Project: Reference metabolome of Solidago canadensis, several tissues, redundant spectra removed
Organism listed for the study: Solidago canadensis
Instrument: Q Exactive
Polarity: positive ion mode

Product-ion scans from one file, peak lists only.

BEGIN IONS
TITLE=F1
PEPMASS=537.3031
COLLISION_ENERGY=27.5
185.042 1
301.202 1
537.304 100
END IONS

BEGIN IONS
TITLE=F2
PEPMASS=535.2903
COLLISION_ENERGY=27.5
69.034 51
81.034 56
81.071 33
85.029 100
87.008 35
93.070 25
95.086 36
97.029 37
99.045 24
105.019 28
105.070 41
107.086 25
109.029 53
109.102 22
119.086 31
121.102 24
127.039 76
133.101 38
135.117 22
145.050 31
147.117 30
159.029 33
159.117 22
161.133 27
213.164 21
269.227 93
287.237 67
535.287 52
END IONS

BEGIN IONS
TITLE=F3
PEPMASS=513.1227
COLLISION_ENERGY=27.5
94.930 7
112.896 15
208.973 11
212.852 33
214.850 7
226.868 35
228.864 12
281.769 5
291.355 6
296.976 17
479.970 6
513.122 100
END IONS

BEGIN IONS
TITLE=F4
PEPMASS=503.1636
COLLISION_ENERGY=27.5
71.057 1
71.060 1
85.029 1
156.042 1
503.164 100
END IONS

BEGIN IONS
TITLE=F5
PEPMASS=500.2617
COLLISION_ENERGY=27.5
60.082 6
86.097 29
125.000 18
135.044 5
163.039 23
164.042 12
184.073 100
450.225 11
END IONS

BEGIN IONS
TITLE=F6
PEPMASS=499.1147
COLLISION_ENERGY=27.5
98.976 19
116.986 18
119.019 31
131.019 15
143.019 17
145.035 38
146.996 15
155.019 23
156.042 18
157.034 13
161.029 29
173.030 50
177.007 15
185.030 47
189.006 21
193.002 21
197.029 20
201.007 18
203.040 16
217.020 31
219.018 19
235.031 17
245.051 100
257.051 19
261.028 19
275.061 26
319.047 15
337.062 21
END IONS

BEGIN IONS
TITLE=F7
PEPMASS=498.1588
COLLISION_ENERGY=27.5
74.097 5
156.042 100
216.054 9
245.050 3
345.027 5
END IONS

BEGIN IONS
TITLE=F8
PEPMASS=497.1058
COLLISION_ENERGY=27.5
121.137 1
147.044 3
155.897 1
161.029 1
212.851 1
245.051 1
314.261 1
453.113 3
467.667 1
497.105 100
END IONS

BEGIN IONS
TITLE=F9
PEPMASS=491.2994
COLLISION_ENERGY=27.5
58.945 1
67.076 1
70.015 5
70.019 3
292.188 2
491.299 100
END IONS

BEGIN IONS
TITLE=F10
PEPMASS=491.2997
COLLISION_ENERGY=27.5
68.068 1
245.054 2
447.816 1
491.300 100
END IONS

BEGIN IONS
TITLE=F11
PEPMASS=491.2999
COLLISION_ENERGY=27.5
71.073 2
72.071 1
82.964 1
85.040 1
92.107 1
95.087 1
109.102 1
134.125 1
205.934 1
210.200 1
398.397 1
491.300 100
END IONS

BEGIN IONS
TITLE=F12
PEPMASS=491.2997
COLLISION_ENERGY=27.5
67.055 1
70.067 1
491.299 100
END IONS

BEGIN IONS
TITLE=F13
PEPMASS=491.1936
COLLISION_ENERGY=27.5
81.071 8
95.086 4
120.966 56
257.091 100
298.118 3
END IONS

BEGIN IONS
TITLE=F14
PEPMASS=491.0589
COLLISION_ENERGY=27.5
74.061 11
84.045 10
104.988 6
182.015 8
188.878 5
197.924 6
447.068 20
491.058 100
END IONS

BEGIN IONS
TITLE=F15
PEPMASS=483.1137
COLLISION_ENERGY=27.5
89.039 8
117.034 21
145.029 48
147.044 5
149.060 7
177.055 100
END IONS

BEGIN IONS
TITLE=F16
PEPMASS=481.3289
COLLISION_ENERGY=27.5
55.055 1
67.055 1
95.086 1
106.995 1
109.102 1
481.329 100
END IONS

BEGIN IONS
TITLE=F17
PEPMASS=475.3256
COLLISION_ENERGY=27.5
82.919 4
86.878 3
141.138 4
247.244 4
273.282 4
417.462 4
475.327 100
END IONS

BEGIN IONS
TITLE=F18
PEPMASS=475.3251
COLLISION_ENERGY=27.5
84.881 1
95.086 2
200.227 1
236.958 1
280.761 1
363.178 2
469.735 1
475.326 100
END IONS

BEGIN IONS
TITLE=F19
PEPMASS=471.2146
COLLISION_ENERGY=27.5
56.966 18
95.086 5
107.086 4
119.086 4
121.101 3
133.101 3
136.932 4
145.102 3
154.942 21
172.952 83
187.149 3
190.963 54
193.038 3
195.968 14
201.164 4
210.967 10
213.979 6
228.978 30
233.984 4
246.989 6
251.995 4
317.179 46
335.189 28
355.167 4
358.206 11
397.146 4
453.171 40
471.213 100
END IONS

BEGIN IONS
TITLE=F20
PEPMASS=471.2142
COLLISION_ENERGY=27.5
55.055 1
56.966 2
67.055 2
69.071 2
69.923 1
79.055 2
81.070 2
91.055 2
93.070 3
95.086 4
105.070 3
107.086 3
109.101 2
119.086 4
121.101 1
133.101 2
145.101 1
159.117 1
175.148 1
187.148 1
201.164 2
227.799 1
355.169 1
371.179 1
389.911 1
471.214 100
END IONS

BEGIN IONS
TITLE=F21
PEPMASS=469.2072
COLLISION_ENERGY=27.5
67.055 44
71.014 25
73.029 33
79.055 23
81.071 24
85.029 63
85.065 21
91.055 35
93.071 33
95.050 47
97.065 21
105.070 64
107.086 23
113.024 27
117.070 21
119.086 23
131.086 73
141.018 22
145.101 37
159.117 37
173.133 79
183.117 20
191.143 37
201.128 100
219.138 52
293.175 45
345.119 39
469.211 77
END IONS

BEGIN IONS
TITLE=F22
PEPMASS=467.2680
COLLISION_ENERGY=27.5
56.966 18
119.086 4
173.133 5
241.111 23
253.111 48
259.122 42
271.122 100
276.127 3
282.138 3
289.132 6
294.138 20
421.310 4
467.267 21
END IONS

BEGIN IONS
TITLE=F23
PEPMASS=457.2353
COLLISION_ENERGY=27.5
56.966 11
67.055 5
81.035 5
81.071 7
93.070 5
95.086 9
105.070 4
107.086 8
109.029 11
109.101 7
119.086 5
121.102 9
123.118 5
133.101 8
135.117 4
175.028 6
193.038 4
211.107 4
375.184 5
393.195 12
457.235 100
END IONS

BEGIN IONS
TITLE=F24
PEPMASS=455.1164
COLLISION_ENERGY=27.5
58.011 1
59.014 1
94.930 2
112.896 13
116.096 1
202.891 2
204.915 1
212.852 2
284.838 1
318.901 2
372.277 1
455.116 100
END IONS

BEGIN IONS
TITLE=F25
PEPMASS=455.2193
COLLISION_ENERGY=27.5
55.916 3
56.966 20
175.028 29
193.038 16
283.281 9
455.219 100
END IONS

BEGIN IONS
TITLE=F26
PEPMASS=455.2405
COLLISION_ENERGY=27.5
56.966 10
98.976 10
104.993 5
116.986 14
134.997 9
139.036 14
175.028 8
193.039 6
258.996 4
274.976 3
277.008 12
290.948 3
292.987 3
339.193 82
357.204 10
380.219 21
432.960 3
455.241 100
END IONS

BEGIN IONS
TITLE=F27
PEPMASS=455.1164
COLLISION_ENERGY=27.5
112.896 34
245.050 1
455.116 100
END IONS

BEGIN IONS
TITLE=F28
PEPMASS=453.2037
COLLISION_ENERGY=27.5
56.966 3
63.898 1
67.055 1
88.105 1
147.044 1
175.026 5
190.806 1
192.009 1
193.039 2
334.956 1
348.272 1
453.204 100
END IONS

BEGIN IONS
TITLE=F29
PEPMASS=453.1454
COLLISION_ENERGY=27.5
56.966 6
98.976 5
116.987 4
119.019 9
131.019 10
133.034 5
135.050 5
145.035 9
147.044 17
155.019 10
159.050 12
161.030 8
163.045 5
171.050 16
173.030 16
173.066 4
177.061 7
189.061 17
201.061 8
203.040 6
213.061 6
219.072 5
221.051 29
237.028 8
261.082 38
279.093 45
393.124 100
394.128 5
END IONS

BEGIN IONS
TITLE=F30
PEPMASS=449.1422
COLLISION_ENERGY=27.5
86.097 1
87.111 1
118.087 16
147.044 2
156.043 2
214.069 1
219.865 2
235.858 1
385.364 2
434.690 1
449.142 100
END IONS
